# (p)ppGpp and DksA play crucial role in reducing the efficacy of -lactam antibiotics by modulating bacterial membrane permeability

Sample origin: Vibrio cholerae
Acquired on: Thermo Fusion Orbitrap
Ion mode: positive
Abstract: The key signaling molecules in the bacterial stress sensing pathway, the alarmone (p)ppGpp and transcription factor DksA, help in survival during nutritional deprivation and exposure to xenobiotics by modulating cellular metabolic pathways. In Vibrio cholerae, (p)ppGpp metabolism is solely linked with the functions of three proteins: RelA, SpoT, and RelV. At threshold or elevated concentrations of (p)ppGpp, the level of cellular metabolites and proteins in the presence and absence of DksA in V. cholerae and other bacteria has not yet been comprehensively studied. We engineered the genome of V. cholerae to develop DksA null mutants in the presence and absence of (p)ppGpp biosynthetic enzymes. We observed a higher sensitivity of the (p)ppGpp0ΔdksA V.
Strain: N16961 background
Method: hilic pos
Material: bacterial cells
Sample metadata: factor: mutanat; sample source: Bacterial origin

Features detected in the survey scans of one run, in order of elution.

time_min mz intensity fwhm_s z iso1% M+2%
7.28 830.9518 5.6e4 10 - - -
7.28 432.9218 5.6e4 21 - - -
7.28 656.9139 5.4e4 9 - - -
7.28 768.4392 5.2e4 9 - - -
7.28 727.4379 5.0e4 12 2 138 -
7.28 912.9556 4.9e4 14 - - -
7.28 502.9401 4.7e4 9 - - -
7.28 543.9414 4.6e4 12 - - -
7.28 902.9227 4.4e4 7 - - -
7.28 686.4360 4.4e4 10 - - -
7.28 655.4669 4.3e4 14 - - -
7.28 801.9320 4.1e4 12 - - -
7.28 502.9713 4.0e4 21 - - -
7.28 186.9637 3.9e4 17 - - -
7.28 719.9286 3.6e4 10 - - -
7.28 270.9775 3.5e4 21 - - -
7.28 645.4345 3.4e4 9 - - -
7.28 573.4644 3.2e4 16 - - -
7.28 788.9372 3.2e4 10 - - -
7.28 322.9703 3.2e4 16 - - -
7.28 579.9288 2.9e4 9 - - -
7.28 328.9362 2.7e4 19 - - -
7.28 162.9510 2.5e4 14 - - -
7.31 900.9760 6.8e4 16 - - -
7.31 842.9351 6.4e4 12 - - -
7.31 789.9515 6.4e4 10 - - -
7.31 742.9674 6.2e4 19 - - -
7.31 871.9547 5.9e4 10 - - -
7.31 268.9429 5.4e4 16 - - -
7.31 794.9235 5.2e4 10 - - -
7.31 941.9767 4.7e4 10 - - -
7.31 719.9745 4.6e4 14 - - -
7.31 868.9605 4.3e4 10 - - -
7.31 492.9426 4.2e4 19 - - -
7.31 924.9391 4.1e4 17 - - -
7.31 737.4714 3.7e4 14 - - -
7.31 712.9203 3.6e4 9 - - -
7.31 328.9542 3.5e4 19 - - -
7.31 614.4661 3.1e4 12 - - -
7.34 106.9966 6.7e4 21 - - -
7.34 643.4867 6.3e4 16 - - -
7.34 879.4636 5.6e4 16 - - -
7.34 766.4910 5.3e4 14 2 79 -
7.34 731.9560 4.9e4 9 - - -
7.34 492.9600 4.8e4 16 - - -
7.34 410.9569 4.7e4 19 - - -
7.34 982.9785 4.6e4 14 - - -
7.34 920.4649 4.3e4 16 - - -
7.34 961.4664 4.0e4 12 - - -
7.34 486.9768 3.9e4 17 - - -
7.34 889.4967 3.9e4 10 - - -
7.34 553.9744 3.8e4 12 - - -
7.34 527.9782 3.8e4 16 - - -
7.34 555.0002 3.7e4 17 - - -
7.34 598.9905 3.7e4 17 - - -
7.34 819.4733 3.5e4 12 - - -
7.34 528.4922 3.3e4 14 - - -
7.34 436.0126 3.3e4 17 - - -
7.37 754.5111 5.9e4 10 - - -
7.37 637.9713 5.5e4 14 - - -
7.37 568.9795 4.8e4 14 - - -
7.37 574.9632 4.1e4 16 - - -
7.37 676.9781 3.8e4 7 - - -
7.37 268.7400 3.5e4 12 - - -
7.37 272.0060 3.5e4 17 - - -
7.37 901.4770 3.2e4 10 - - -
7.37 707.9913 3.1e4 10 - - -
7.37 532.4630 2.8e4 12 - - -
7.37 656.9662 2.6e4 12 - - -
7.37 799.9837 2.6e4 9 - - -
7.37 650.9822 2.5e4 9 - - -
7.40 807.4931 5.4e4 12 2 49 -
7.40 970.9974 4.8e4 12 - - -
7.40 404.9732 4.4e4 16 - - -
7.40 959.0167 4.2e4 9 - - -
7.43 918.0156 6.7e4 10 - - -
7.43 590.0032 6.4e4 12 - - -
7.43 725.4896 6.2e4 12 2 46 -
7.43 925.5255 6.0e4 10 - - -
7.43 929.9963 5.8e4 12 - - -
7.43 672.5077 5.6e4 12 - - -
7.43 268.9581 5.4e4 17 - - -
7.43 255.1568 5.3e4 24 - - -
7.43 949.4865 5.3e4 14 - - -
7.43 848.4950 5.2e4 10 - - -
7.43 215.1254 4.6e4 35 - - -
7.43 966.5275 4.5e4 10 - - -
7.43 801.9767 4.0e4 10 - - -
7.43 444.9852 3.8e4 12 - - -
7.43 104.9792 3.6e4 21 - - -
7.43 186.9718 3.4e4 16 - - -
7.43 104.9824 2.7e4 16 - - -
7.46 269.0542 6.5e4 16 - - -
7.46 478.9793 5.3e4 12 - - -
7.46 569.4938 5.3e4 12 - - -
7.46 498.9698 5.0e4 16 - - -
7.46 836.5145 4.8e4 12 - - -
7.46 978.5075 4.8e4 10 - - -
7.46 908.9856 4.2e4 14 - - -
7.46 186.3178 4.1e4 19 - - -
7.46 187.6768 3.9e4 19 - - -
7.46 561.9845 3.8e4 12 - - -
7.46 187.0276 3.6e4 7 - - -
7.46 105.0059 3.2e4 10 - - -
7.46 351.0838 2.9e4 9 - - -
7.46 638.4729 2.6e4 12 - - -
7.48 821.9850 6.7e4 10 - - -
7.48 658.4818 5.8e4 7 - - -
7.48 699.4834 5.7e4 7 - - -
7.48 833.9669 5.0e4 7 - - -
7.48 617.4799 5.0e4 7 - - -
7.48 467.1022 4.7e4 24 - - -
7.48 598.9693 4.7e4 10 - - -
7.51 382.9494 6.2e4 5 - - -
7.51 132.9050 6.1e4 5 - - -
7.51 185.1148 2.5e4 12 - - -
7.54 400.9032 5.8e4 5 - - -
7.54 348.9261 5.5e4 5 - - -
7.54 202.9434 5.2e4 7 - - -
7.54 414.8978 4.0e4 5 - - -
7.57 78.9558 6.6e4 21 - - -
7.57 290.8843 6.0e4 7 - - -
7.57 334.8741 4.5e4 7 - - -
7.57 142.9481 3.4e4 16 - - -
7.57 356.8561 2.9e4 7 - - -
7.57 186.9121 2.4e4 7 - - -
7.57 258.9357 2.3e4 7 - - -
7.57 273.1671 2.0e4 23 - - -
7.57 332.8690 2.0e4 7 - - -
7.57 418.8565 1.9e4 7 - - -
7.57 153.0635 1.9e4 11 - - -
7.57 228.9017 1.7e4 7 - - -
7.57 376.8588 1.7e4 7 - - -
7.57 180.9784 1.6e4 34 - - -
7.57 502.8389 1.6e4 5 - - -
7.57 396.8486 1.3e4 9 - - -
7.57 324.8817 1.1e4 12 - - -
7.57 341.2664 9.6e3 9 - - -
7.57 252.8899 8.6e3 12 - - -
7.57 313.1986 7.6e3 12 - - -
7.60 308.8504 4.3e4 12 - - -
7.60 242.8786 3.9e4 14 - - -
7.60 282.8970 1.5e4 16 - - -
7.60 454.8330 1.5e4 11 - - -
7.60 348.8688 1.4e4 18 - - -
7.60 244.8757 1.4e4 14 - - -
7.60 372.8300 1.3e4 11 - - -
7.60 312.8922 1.3e4 9 - - -
7.60 138.9384 1.3e4 35 - - -
7.60 244.8708 1.2e4 9 - - -
7.60 268.9023 1.1e4 11 - - -
7.60 516.8338 1.1e4 5 - - -
7.60 366.8089 1.0e4 11 - - -
7.60 286.8685 1.0e4 12 - - -
7.60 370.8508 9.3e3 11 - - -
7.60 512.7918 7.8e3 9 - - -
7.60 246.8678 7.6e3 11 - - -
7.60 660.7538 7.5e3 7 - - -
7.60 576.7716 6.6e3 11 - - -
7.60 186.9181 6.5e3 14 - - -
7.60 80.9539 6.2e3 16 - - -
7.63 131.1180 4.7e4 69 - - -
7.63 186.1601 2.9e4 51 - - -
7.63 73.0843 1.9e4 108 - - -
7.63 300.8372 1.5e4 14 - - -
7.63 350.8481 1.5e4 16 - - -
7.63 310.8477 1.4e4 11 - - -
7.63 434.8301 9.5e3 9 - - -
7.63 532.8075 9.4e3 14 - - -
7.63 430.7888 8.1e3 14 - - -
7.63 492.7891 7.9e3 11 - - -
7.63 554.7894 7.6e3 12 - - -
7.63 638.7720 7.3e3 7 - - -
7.63 386.8247 5.8e3 12 - - -
7.63 412.8485 5.5e3 9 - - -
7.66 324.8243 2.7e4 23 - - -
7.66 218.9174 1.5e4 23 - - -
7.66 202.8860 1.4e4 20 - - -
7.66 260.8448 1.2e4 25 - - -
7.66 364.8169 9.5e3 21 - - -
7.66 262.8418 9.1e3 20 - - -
7.66 406.8274 7.6e3 14 - - -
7.66 340.8557 7.5e3 21 - - -
7.66 328.8662 6.7e3 23 - - -
7.66 380.7909 6.4e3 23 - - -
7.66 318.8033 6.1e3 20 - - -
7.66 528.7658 5.3e3 18 - - -
7.66 676.7279 5.2e3 9 - - -
7.69 266.8657 4.3e4 21 - - -
7.69 154.1339 1.9e4 16 - - -
7.69 316.8112 1.6e4 28 - - -
7.69 326.8217 1.4e4 18 - - -
7.69 302.8344 1.1e4 18 - - -
7.69 408.8067 9.9e3 12 - - -
7.69 384.7802 8.9e3 20 - - -
7.69 364.8428 8.4e3 25 - - -
7.69 470.8072 8.4e3 18 - - -
7.69 263.2490 7.1e3 14 - - -
7.69 654.7460 6.9e3 14 - - -
7.69 268.8639 6.5e3 23 - - -
7.69 548.7815 6.4e3 28 - - -
7.69 202.8920 5.7e3 12 - - -
7.69 169.0374 5.7e3 39 - - -
7.69 574.8053 5.4e3 19 - - -
7.69 360.8010 4.9e3 14 - - -
7.69 388.8040 4.9e3 14 - - -
7.69 178.8990 4.5e3 14 - - -
7.72 399.1446 2.2e4 20 1 19 -
7.72 282.8397 2.1e4 50 - - -
7.72 148.6567 1.3e4 41 - - -
7.72 260.8497 1.3e4 21 - - -
7.72 127.1231 1.3e4 41 - - -
7.72 354.1231 8.5e3 19 - - -
7.72 194.8729 7.7e3 21 - - -
7.72 486.7809 7.0e3 30 - - -
7.72 506.7838 5.0e3 19 - - -
7.72 358.8216 4.8e3 27 - - -
7.75 200.8939 2.7e4 39 - - -
7.75 180.9040 2.4e4 48 - - -
7.75 340.7983 1.6e4 37 - - -
7.75 83.0605 1.0e4 32 - - -
7.75 111.0554 1.0e4 74 - - -
7.75 398.7567 9.3e3 27 - - -
7.75 138.0663 7.7e3 83 - - -
7.75 302.8424 7.3e3 16 - - -
7.75 322.8322 7.2e3 37 - - -
7.75 570.7635 6.0e3 23 - - -
7.75 216.1707 5.1e3 57 - - -
7.75 460.7573 5.0e3 27 - - -
7.78 258.8525 2.7e4 28 - - -
7.78 382.7828 1.1e4 21 - - -
7.78 278.8159 9.9e3 35 - - -
7.78 342.7958 8.3e3 43 - - -
7.78 424.7806 7.7e3 30 - - -
7.78 320.8004 7.0e3 23 - - -
7.78 366.8219 7.0e3 23 - - -
7.78 270.8027 6.9e3 43 - - -
7.78 438.7493 6.5e3 12 - - -
7.78 298.8710 6.1e3 32 - - -
7.78 298.0969 5.5e3 27 - - -
7.78 480.7600 5.3e3 14 - - -
7.78 86.0602 5.1e3 119 - - -
7.78 247.1653 4.9e3 32 - - -
7.78 108.0557 4.6e3 25 - - -
7.78 99.0918 4.6e3 18 - - -
7.78 520.7132 4.5e3 14 - - -
7.78 508.7810 4.4e3 9 - - -
7.81 136.0618 5.4e4 62 - - -
7.81 276.8187 1.8e4 35 - - -
7.81 273.2285 1.8e4 11 - - -
7.81 336.7744 1.0e4 25 - - -
7.81 334.7772 1.0e4 30 - - -
7.81 400.7542 9.1e3 30 - - -
7.81 98.9190 8.9e3 59 - - -
7.81 238.0935 5.7e3 18 - - -
7.81 377.2630 5.4e3 34 - - -
7.81 392.7412 4.8e3 12 - - -
7.84 344.2657 4.1e4 60 1 19 -
7.84 162.8995 2.5e4 53 - - -
7.84 332.7851 1.5e4 46 - - -
7.84 300.8631 1.3e4 23 - - -
7.84 318.8084 1.1e4 25 - - -
7.84 238.8626 8.8e3 34 - - -
7.84 297.0582 8.3e3 99 - - -
7.84 276.8239 7.6e3 48 - - -
7.84 180.0881 7.6e3 9 - - -
7.84 564.7552 6.0e3 32 - - -
7.84 402.7987 5.6e3 35 - - -
7.84 452.7049 4.6e3 35 - - -
7.84 284.8377 4.4e3 34 - - -
7.87 203.2230 2.7e4 575 1 14 -
7.87 218.8600 1.4e4 46 - - -
7.87 163.0615 1.2e4 7 - - -
7.87 178.0724 6.7e3 9 - - -
7.87 141.1387 6.1e3 16 - - -
7.87 414.7309 6.0e3 39 - - -
7.87 562.7110 5.4e3 34 - - -
7.87 314.7924 5.2e3 23 - - -
7.87 367.2382 4.8e3 34 - - -
7.87 315.2531 4.5e3 16 - - -
7.90 246.1812 1.1e4 19 - - -
7.90 195.1227 7.2e3 21 - - -
7.90 586.7376 6.7e3 21 - - -
7.90 510.6635 5.5e3 23 - - -
7.90 474.6869 5.1e3 35 - - -
7.90 392.2878 4.9e3 147 - - -
7.90 318.8346 4.7e3 19 - - -
7.90 351.3300 4.5e3 14 - - -
7.93 432.2382 1.6e4 207 - - -
7.93 210.8469 7.7e3 48 - - -
7.93 241.2162 5.6e3 16 - - -
7.93 164.1362 5.3e3 16 - - -
7.93 536.6872 4.7e3 28 - - -
7.96 376.2595 1.7e4 202 - - -
7.96 152.0918 1.6e4 9 - - -
7.96 415.2117 1.2e4 142 - - -
7.96 350.7512 1.0e4 41 - - -
7.96 268.8055 7.6e3 39 - - -
7.96 374.7955 7.1e3 28 - - -
7.96 328.7692 7.1e3 48 - - -
7.96 416.7283 5.4e3 35 - - -
7.96 540.7292 5.3e3 34 - - -
7.98 98.0714 5.9e3 144 - - -
7.98 274.2741 5.5e3 117 - - -
7.98 560.7137 4.8e3 27 - - -
7.98 410.7068 4.5e3 35 - - -
7.98 134.0635 4.5e3 62 - - -
7.98 406.7178 4.5e3 18 - - -
7.98 552.6613 4.4e3 34 - - -
8.01 215.2230 1.6e4 160 - - -
8.01 231.0993 1.3e4 291 - - -
8.01 234.8913 1.0e4 41 - - -
8.01 294.7899 9.8e3 51 - - -
8.01 137.0459 5.8e3 80 - - -
8.01 390.7437 5.0e3 23 - - -
8.01 356.2657 4.7e3 9 - - -
8.01 102.0551 4.5e3 30 - - -
8.04 96.9219 2.3e4 152 - - -
8.04 274.8265 1.6e4 50 - - -
8.04 158.9220 1.4e4 83 - - -
8.04 85.0762 1.3e4 80 - - -
8.04 348.7591 1.1e4 41 - - -
8.04 356.7722 9.1e3 48 - - -
8.04 334.7824 8.7e3 39 - - -
8.04 212.8441 6.4e3 34 - - -
8.04 255.2431 6.3e3 175 - - -
8.04 426.6809 5.7e3 37 - - -
8.04 502.7548 5.4e3 41 - - -
8.04 378.7723 5.2e3 35 - - -
8.04 602.7116 4.8e3 21 - - -
8.04 376.7749 4.5e3 28 - - -
8.07 292.7926 1.5e4 46 - - -
8.07 216.8678 1.4e4 177 - - -
8.07 133.1336 9.8e3 28 - - -
8.07 263.2492 7.5e3 50 - - -
8.07 476.7313 5.9e3 34 - - -
8.07 312.7952 5.6e3 39 - - -
8.07 514.7054 5.2e3 32 - - -
8.07 344.7353 5.0e3 37 - - -
8.07 354.7458 4.9e3 39 - - -
8.10 156.0768 1.2e4 96 - - -
8.10 254.8365 9.6e3 50 - - -
8.10 316.8370 9.2e3 48 - - -
8.10 276.2533 7.2e3 37 - - -
8.10 134.0812 5.8e3 92 - - -
8.10 434.3127 5.2e3 117 - - -
8.13 358.7697 6.4e3 37 - - -
8.13 554.7057 4.8e3 19 - - -
8.16 330.7665 5.5e3 37 - - -
8.16 442.6551 5.3e3 30 - - -
8.16 433.2416 4.9e3 30 - - -
8.16 198.8760 4.5e3 32 - - -
8.19 103.1231 2.7e4 121 - - -
8.19 358.9800 1.2e4 147 - - -
8.19 366.7250 8.9e3 37 - - -
8.19 195.1226 6.5e3 12 - - -
8.19 356.8296 5.6e3 34 - - -
8.19 332.8110 5.2e3 37 - - -
8.19 315.2122 4.8e3 103 - - -
8.19 288.7689 4.6e3 14 - - -
8.22 196.8779 2.2e4 129 - - -
8.22 352.7485 1.0e4 41 - - -
8.22 390.7695 5.2e3 39 - - -
8.22 306.7401 5.2e3 32 - - -
8.25 368.2657 1.4e4 14 - - -
8.25 286.7766 8.9e3 41 - - -
8.25 346.7405 6.2e3 19 - - -
8.25 222.1125 6.1e3 307 - - -
8.25 526.6377 5.5e3 34 - - -
8.25 318.8164 5.2e3 44 - - -
8.28 161.1285 2.2e4 9 - - -
8.28 284.7795 9.1e3 41 - - -
8.28 152.8883 8.8e3 44 - - -
8.28 144.1020 6.2e3 53 - - -
8.28 176.0931 5.7e3 71 - - -
8.28 370.7198 5.3e3 35 - - -
8.28 272.8079 4.9e3 14 - - -
8.28 392.7671 4.4e3 27 - - -
8.31 304.7428 7.5e3 30 - - -
8.31 418.7725 5.0e3 35 - - -
8.31 360.7094 4.9e3 32 - - -
8.31 556.7031 4.7e3 27 - - -
8.31 288.7740 4.6e3 32 - - -
8.31 592.6615 4.5e3 20 - - -
8.34 350.7566 7.6e3 46 - - -
8.34 125.1074 6.8e3 89 - - -
8.34 302.7457 6.1e3 34 - - -
8.34 526.4315 5.8e3 27 - - -
8.34 116.0529 5.2e3 142 - - -
8.34 538.1627 5.1e3 11 - - -
8.34 580.7294 4.9e3 21 - - -
8.34 492.7053 4.7e3 32 - - -
8.37 468.6790 6.7e3 23 - - -
8.37 195.1223 6.0e3 14 - - -
8.37 392.7488 5.4e3 35 - - -
8.37 259.2129 5.0e3 60 - - -
8.37 315.2531 4.9e3 16 - - -
8.37 530.6792 4.7e3 28 - - -
8.40 86.0966 2.4e4 135 - - -
8.40 133.0973 1.4e4 16 - - -
